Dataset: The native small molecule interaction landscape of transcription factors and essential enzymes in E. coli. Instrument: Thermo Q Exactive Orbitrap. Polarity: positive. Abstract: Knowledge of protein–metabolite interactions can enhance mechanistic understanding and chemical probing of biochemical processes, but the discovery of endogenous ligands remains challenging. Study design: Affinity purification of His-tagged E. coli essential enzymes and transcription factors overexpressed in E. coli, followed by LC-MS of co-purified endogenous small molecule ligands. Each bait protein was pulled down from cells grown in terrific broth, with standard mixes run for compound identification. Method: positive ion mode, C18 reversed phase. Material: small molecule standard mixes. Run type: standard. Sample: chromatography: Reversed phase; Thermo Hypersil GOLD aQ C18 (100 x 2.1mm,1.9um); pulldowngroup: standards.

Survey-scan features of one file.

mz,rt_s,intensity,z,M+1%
476.329,410,1.1e5,-,-
465.342,410,7.6e4,-,-
659.445,410,5.4e4,-,-
505.423,411,1.1e5,-,-
414.347,411,1.0e5,-,-
575.465,411,7.4e4,-,-
447.419,411,6.9e4,-,-
493.425,411,5.9e4,-,-
533.417,411,4.7e4,-,-
577.444,411,4.6e4,-,-
407.350,411,4.3e4,-,-
505.461,414,7.8e4,-,-
295.263,414,5.9e4,-,-
517.461,414,5.3e4,-,-
435.345,415,2.4e5,-,-
417.321,415,1.6e5,-,-
441.394,415,1.3e5,-,-
377.341,415,7.1e4,-,-
519.403,415,5.1e4,-,-
353.323,416,3.5e5,-,-
432.331,416,2.9e5,1,29
437.288,416,1.3e5,-,-
513.233,416,5.5e4,-,-
431.337,417,1.1e5,-,-
511.472,417,9.8e4,-,-
551.375,417,7.3e4,-,-
253.252,417,5.2e4,-,-
283.153,417,4.8e4,-,-
299.294,418,3.7e5,1,21
595.584,418,3.5e5,1,47
345.319,418,3.1e5,1,25
307.261,418,2.1e5,-,-
475.451,418,1.4e5,1,35
461.435,418,1.4e5,-,-
368.304,418,1.2e5,-,-
403.251,418,1.2e5,-,-
329.242,418,1.2e5,-,-
243.232,418,9.4e4,-,-
465.466,418,9.3e4,-,-
407.185,418,8.4e4,-,-
337.202,418,7.9e4,-,-
355.212,418,7.5e4,-,-
516.320,418,7.2e4,-,-
487.360,418,6.5e4,-,-
391.356,418,6.0e4,-,-
457.314,418,5.2e4,-,-
798.952,418,4.5e4,-,-
525.488,419,2.4e5,1,38
433.352,419,1.6e5,-,-
577.518,419,1.1e5,-,-
658.605,419,9.5e4,-,-
489.429,419,9.5e4,-,-
375.220,419,7.9e4,-,-
493.462,419,7.5e4,-,-
514.483,419,7.0e4,-,-
655.623,419,6.9e4,-,-
507.441,419,5.4e4,-,-
417.211,419,5.4e4,-,-
363.178,419,5.4e4,-,-
517.423,419,5.2e4,-,-
197.117,419,5.0e4,-,-
384.337,420,2.0e5,-,-
577.482,420,9.3e4,-,-
658.292,420,6.3e4,-,-
563.466,420,6.3e4,-,-
582.593,420,5.7e4,-,-
365.340,420,5.5e4,-,-
167.143,420,5.1e4,-,-
405.373,420,5.1e4,-,-
323.292,420,5.0e4,-,-
449.435,420,4.9e4,-,-
241.141,420,4.9e4,-,-
437.435,421,2.3e5,1,31
321.315,421,2.1e5,-,-
383.294,421,1.1e5,-,-
367.338,421,1.1e5,-,-
494.350,421,9.5e4,-,-
533.493,421,9.0e4,-,-
354.326,421,8.8e4,-,-
603.496,421,6.7e4,-,-
269.211,421,5.3e4,-,-
686.557,421,5.2e4,-,-
239.200,421,5.0e4,-,-
801.552,422,3.6e5,1,53
397.311,422,1.7e5,-,-
551.502,422,1.5e5,1,36
591.496,422,1.2e5,-,-
623.387,422,1.1e5,-,-
806.507,422,1.0e5,-,-
563.503,422,8.7e4,-,-
648.647,422,6.4e4,-,-
351.325,422,5.6e4,-,-
421.366,422,5.3e4,-,-
479.409,422,5.2e4,-,-
267.232,422,4.9e4,-,-
419.337,423,3.6e5,1,29
219.174,423,3.3e5,-,-
657.603,423,1.6e5,-,-
626.215,423,1.4e5,-,-
401.326,423,1.2e5,-,-
497.149,423,8.6e4,-,-
467.372,423,8.1e4,-,-
387.348,423,8.0e4,-,-
519.477,423,7.6e4,-,-
707.470,423,6.9e4,-,-
428.364,423,6.2e4,-,-
221.154,423,5.0e4,-,-
409.329,424,2.7e5,-,-
369.336,424,2.0e5,-,-
671.618,424,1.5e5,1,58
269.284,424,6.6e4,-,-
438.343,424,4.9e4,-,-
507.477,425,1.0e5,-,-
391.972,425,6.0e4,-,-
283.175,425,5.8e4,-,-
528.499,425,5.1e4,-,-
533.454,426,2.6e5,1,32
449.360,426,1.6e5,-,-
539.503,426,1.3e5,-,-
455.409,426,9.8e4,-,-
443.298,426,9.1e4,-,-
442.408,426,6.1e4,-,-
257.247,426,4.8e4,-,-
522.350,427,3.3e5,-,-
787.598,427,2.4e5,1,53
309.105,427,1.6e5,-,-
555.306,427,1.5e5,-,-
508.335,427,1.4e5,-,-
535.345,427,1.2e5,-,-
577.217,427,1.1e5,-,-
550.381,427,8.4e4,-,-
328.321,428,2.5e5,-,-
293.245,428,1.1e5,-,-
651.381,428,1.0e5,-,-
414.365,428,8.4e4,-,-
591.533,428,6.5e4,-,-
489.466,428,6.1e4,-,-
271.263,429,3.9e5,-,-
647.422,429,2.9e5,1,39
427.360,429,2.1e5,-,-
721.482,429,1.7e5,1,46
716.530,429,1.7e5,1,58
611.598,429,8.0e4,-,-
617.512,429,7.2e4,-,-
442.301,429,5.8e4,-,-
493.425,429,5.5e4,-,-
575.465,429,5.3e4,-,-
505.424,429,5.3e4,-,-
219.138,429,4.7e4,-,-
366.372,430,1.0e5,-,-
395.333,430,9.8e4,-,-
537.490,430,6.0e4,-,-
379.281,430,5.5e4,-,-
294.920,431,5.5e4,-,-
235.205,431,4.7e4,-,-
633.507,432,5.0e4,-,-
551.515,433,1.6e5,1,38
695.443,433,1.2e5,-,-
547.470,433,1.2e5,-,-
374.362,433,8.4e4,-,-
429.318,433,4.9e4,-,-
453.441,434,2.9e5,1,32
351.305,434,2.3e5,-,-
565.521,435,1.1e5,-,-
686.556,435,8.5e4,-,-
265.216,435,5.9e4,-,-
603.533,435,5.2e4,-,-
495.440,436,2.0e5,-,-
609.292,436,8.5e4,-,-
637.575,436,7.9e4,-,-
579.533,436,7.8e4,-,-
211.169,436,7.2e4,-,-
521.456,436,5.9e4,-,-
185.153,436,5.4e4,-,-
221.154,436,5.0e4,-,-
310.207,436,5.0e4,-,-
303.050,436,5.0e4,-,-
363.325,436,4.7e4,-,-
463.376,437,1.4e5,-,-
429.373,437,1.1e5,-,-
469.425,437,7.1e4,-,-
605.513,437,5.7e4,-,-
239.163,437,5.3e4,-,-
405.303,438,9.3e4,-,-
213.146,438,6.0e4,-,-
233.153,438,4.9e4,-,-
553.518,439,8.6e4,-,-
507.513,439,7.6e4,-,-
521.492,439,6.5e4,-,-
343.172,439,5.7e4,-,-
649.466,439,5.3e4,-,-
316.312,440,9.0e4,-,-
517.498,440,8.8e4,-,-
556.530,440,8.8e4,-,-
648.426,440,7.4e4,-,-
645.542,440,6.8e4,-,-
439.379,440,5.2e4,-,-
567.535,441,2.4e5,-,-
661.536,441,1.5e5,-,-
398.353,441,1.2e5,-,-
503.482,441,9.8e4,-,-
507.440,441,6.2e4,-,-
178.107,441,6.1e4,-,-
407.278,441,4.4e4,-,-
413.363,442,2.9e5,-,-
649.402,442,1.5e5,-,-
633.543,442,1.2e5,-,-
531.474,442,9.5e4,-,-
575.539,442,8.6e4,-,-
605.549,442,8.3e4,-,-
415.341,442,7.8e4,-,-
659.558,442,7.3e4,-,-
332.323,442,7.2e4,-,-
379.282,442,6.9e4,-,-
665.584,442,5.7e4,-,-
385.293,442,5.7e4,-,-
623.619,442,5.6e4,-,-
310.310,443,3.4e5,-,-
638.656,443,3.3e5,-,-
371.334,443,1.8e5,-,-
903.903,443,1.8e5,1,67
310.300,443,1.8e5,-,-
259.245,443,1.2e5,-,-
327.307,443,1.2e5,-,-
287.276,443,9.8e4,-,-
245.230,443,9.2e4,-,-
439.340,443,9.1e4,-,-
341.323,443,8.5e4,-,-
429.261,443,7.3e4,-,-
496.443,443,6.5e4,-,-
666.687,443,6.1e4,-,-
447.381,443,5.8e4,-,-
340.357,444,2.8e5,-,-
605.300,444,1.4e5,-,-
568.538,444,8.4e4,-,-
211.133,444,7.8e4,-,-
395.295,444,5.8e4,-,-
367.356,444,5.3e4,-,-
253.180,444,5.3e4,-,-
443.140,445,2.9e5,-,-
481.154,445,2.8e5,1,39
221.084,445,2.2e5,-,-
295.103,445,1.6e5,-,-
239.095,445,1.4e5,-,-
281.051,445,1.1e5,-,-
225.043,445,9.9e4,-,-
755.570,445,6.1e4,-,-
321.278,445,5.1e4,-,-
651.651,446,2.4e5,1,48
366.372,446,6.5e4,-,-
654.259,447,3.4e5,1,28
575.501,447,2.4e5,1,34
479.482,447,2.2e5,1,30
309.326,447,1.0e5,-,-
942.582,447,1.0e5,-,-
519.140,447,8.1e4,-,-
523.471,447,7.3e4,-,-
531.514,447,6.7e4,-,-
687.442,447,5.1e4,-,-
358.368,448,3.0e5,1,21
447.346,448,2.2e5,1,36
579.547,448,1.9e5,-,-
431.373,448,1.3e5,-,-
549.523,448,1.0e5,-,-
483.441,448,9.2e4,-,-
469.330,448,8.3e4,-,-
491.408,448,8.2e4,-,-
469.425,448,7.7e4,-,-
603.505,448,6.3e4,-,-
267.232,448,4.7e4,-,-
660.533,449,2.7e5,-,-
581.526,449,2.6e5,1,36
619.565,449,9.6e4,-,-
535.507,449,7.9e4,-,-
304.942,449,6.4e4,-,-
704.870,449,5.9e4,-,-
369.353,449,5.7e4,-,-
512.503,449,5.6e4,-,-
209.190,449,5.5e4,-,-
418.174,449,5.1e4,-,-
712.572,450,8.6e4,-,-
453.355,450,7.2e4,-,-
314.342,450,6.6e4,-,-
636.531,450,6.4e4,-,-
265.216,450,5.9e4,-,-
307.189,450,5.4e4,-,-
191.143,450,5.1e4,-,-
667.660,451,9.4e4,-,-
647.559,451,7.2e4,-,-
235.133,451,5.5e4,-,-
191.179,451,5.3e4,-,-
372.374,452,1.7e5,-,-
607.565,452,1.0e5,-,-
425.362,452,6.9e4,-,-
601.526,452,6.7e4,-,-
283.153,452,5.8e4,-,-
281.211,452,5.4e4,-,-
316.312,453,1.1e5,-,-
753.428,453,9.6e4,-,-
465.430,453,6.9e4,-,-
343.506,453,6.9e4,-,-
463.414,453,6.7e4,-,-
782.645,453,6.0e4,-,-
225.149,453,6.0e4,-,-
535.472,453,5.7e4,-,-
769.585,453,5.6e4,-,-
346.348,454,1.1e5,-,-
580.551,454,8.8e4,-,-
424.378,454,7.2e4,-,-
225.185,454,6.8e4,-,-
221.154,454,5.5e4,-,-
299.305,455,1.0e5,-,-
213.146,455,5.3e4,-,-
679.624,456,7.1e4,-,-
393.372,456,5.9e4,-,-
319.224,456,5.2e4,-,-
167.070,456,4.9e4,-,-
161.096,456,4.8e4,-,-
321.277,457,1.1e5,-,-
589.517,457,9.5e4,-,-
768.635,457,6.4e4,-,-
191.107,457,5.9e4,-,-
445.120,457,5.8e4,-,-
531.407,458,1.2e5,-,-
609.601,459,2.3e5,1,41
503.455,459,1.8e5,-,-
658.509,459,5.3e4,-,-
491.408,461,1.1e5,-,-
647.597,461,7.0e4,-,-
497.457,461,6.5e4,-,-
505.460,461,5.8e4,-,-
358.451,461,5.7e4,-,-
609.580,461,2.0e5,1,35
640.230,461,1.3e5,-,-
586.437,461,1.2e5,-,-
661.576,461,1.0e5,-,-
598.577,461,8.7e4,-,-
545.529,461,7.6e4,-,-
505.423,461,6.9e4,-,-
513.232,461,6.5e4,-,-
603.532,463,3.7e5,1,41
513.269,463,9.8e4,-,-
267.232,463,6.4e4,-,-
687.558,463,6.2e4,-,-
595.566,463,6.0e4,-,-
568.577,463,5.6e4,-,-
309.168,463,5.3e4,-,-
299.294,464,3.5e5,-,-
301.292,464,2.0e5,-,-
273.261,464,1.4e5,-,-
683.434,464,7.5e4,-,-
661.612,464,6.9e4,-,-
489.428,464,6.3e4,-,-
614.572,464,6.0e4,-,-
441.393,464,5.8e4,-,-
549.560,464,5.8e4,-,-
311.147,464,5.4e4,-,-
510.311,465,3.8e5,1,38
642.630,465,2.3e5,-,-
430.914,465,1.5e5,-,-
620.530,465,1.3e5,-,-
449.360,465,1.2e5,-,-
383.369,465,1.1e5,-,-
675.590,465,1.0e5,-,-
362.926,465,1.0e5,-,-
459.404,465,8.6e4,-,-
649.613,465,8.1e4,-,-
302.144,465,7.6e4,-,-
635.596,465,7.2e4,-,-
281.266,465,6.7e4,-,-
304.261,465,6.0e4,-,-
415.169,465,5.7e4,-,-
383.204,465,5.6e4,-,-
618.590,465,5.6e4,-,-
297.131,465,5.5e4,-,-
621.582,465,5.1e4,-,-
435.419,465,5.1e4,-,-
659.289,465,5.0e4,-,-
341.267,465,4.8e4,-,-
647.363,466,3.0e5,1,34
221.084,466,2.3e5,-,-
369.121,466,1.9e5,-,-
239.095,466,1.7e5,-,-
295.103,466,1.2e5,-,-
225.043,466,7.6e4,-,-
389.326,466,7.5e4,-,-
267.195,466,6.8e4,-,-
701.605,466,6.7e4,-,-
687.590,466,5.9e4,-,-
225.110,466,5.3e4,-,-
579.533,467,2.8e5,1,39
443.140,467,8.5e4,-,-
573.520,467,7.7e4,-,-
167.070,467,5.7e4,-,-
619.527,468,3.1e5,-,-
603.569,468,5.9e4,-,-
315.157,468,5.7e4,-,-
280.162,468,5.3e4,-,-
209.190,468,5.1e4,-,-
658.292,469,9.1e4,-,-
